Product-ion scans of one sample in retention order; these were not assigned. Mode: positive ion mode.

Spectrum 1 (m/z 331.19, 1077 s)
313.052,100
295.200,30
267.215,15
277.168,14
187.120,14
217.110,10
245.142,9
285.239,8
235.129,8
225.195,7
231.185,6
171.039,5
185.125,5
286.309,5

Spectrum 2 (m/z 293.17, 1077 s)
275.138,100
219.016,56
215.185,53
220.221,48
251.872,38
232.999,34
264.988,28
251.104,22
148.916,21
237.150,17
260.946,13
222.032,10
196.987,10
163.101,9

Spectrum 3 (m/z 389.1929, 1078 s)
371.164,100
353.217,36
343.223,18
320.008,15
331.259,8
281.229,5
303.099,4
195.055,4
225.189,4
259.224,3
148.978,3
277.117,3
357.419,3
236.902,3

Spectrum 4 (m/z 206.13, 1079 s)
170.016,100
71.903,15
113.993,6
100.052,3
125.063,2
97.032,2
177.899,2

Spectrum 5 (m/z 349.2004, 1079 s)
332.095,100
314.125,36
331.195,27
296.072,13
286.274,10
279.060,9
313.308,6
300.322,5
202.203,5
187.088,4
278.146,4
303.130,4
303.991,4
156.086,3

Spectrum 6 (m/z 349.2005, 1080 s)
331.096,100
313.216,47
295.130,15
303.138,9
233.115,7
277.183,5
187.078,5
285.021,5
251.237,5
312.690,5
259.243,4
163.177,4
154.952,4
317.034,4

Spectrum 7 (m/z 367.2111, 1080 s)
350.105,100
332.046,47
314.274,32
349.125,20
296.193,18
279.100,10
326.902,7
200.032,7
278.064,6
323.095,6
350.987,6
186.067,5
331.157,4
286.183,4

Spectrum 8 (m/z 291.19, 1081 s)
197.048,100
207.016,46
273.085,22
151.006,12
189.060,11
255.190,11
181.141,8
179.035,8
235.016,5
94.899,5
217.195,5
163.021,4
231.179,3
111.012,3

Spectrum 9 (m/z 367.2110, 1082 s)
349.074,100
331.083,64
313.154,26
295.106,7
251.078,4
233.059,3
277.241,3
159.174,3
301.071,3
202.966,2
303.191,2
195.206,2

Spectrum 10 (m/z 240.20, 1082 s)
222.101,100
158.966,29
176.981,25
135.136,23
195.101,18
197.952,16
149.184,15
92.889,10
212.193,7
228.098,7
194.177,5
87.894,5
137.082,4
164.085,4

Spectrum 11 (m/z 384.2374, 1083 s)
350.141,100
367.006,99
314.214,74
349.246,74
332.115,60
368.001,57
302.936,42
278.080,31
279.105,25
317.979,24
323.216,20
160.118,20
341.264,17
221.097,15

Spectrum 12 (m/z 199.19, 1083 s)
157.943,100
181.001,80
84.046,14
96.939,10
107.988,10
82.987,9
98.054,7
96.005,7
128.941,7
139.106,7
111.022,7
80.918,6
135.085,6
114.987,5

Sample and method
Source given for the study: sea water
Instrument: TSQ Vantage (Thermo Scientific)
Method: reverse phase LC, TSQ Vantage SRM, ESI
Material: surface seawater
Setting: coastal bay, surface water
Data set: MetaboLights MTBLS293 - GNPS Metabolites from surface seawater collected in Narragansett Bay
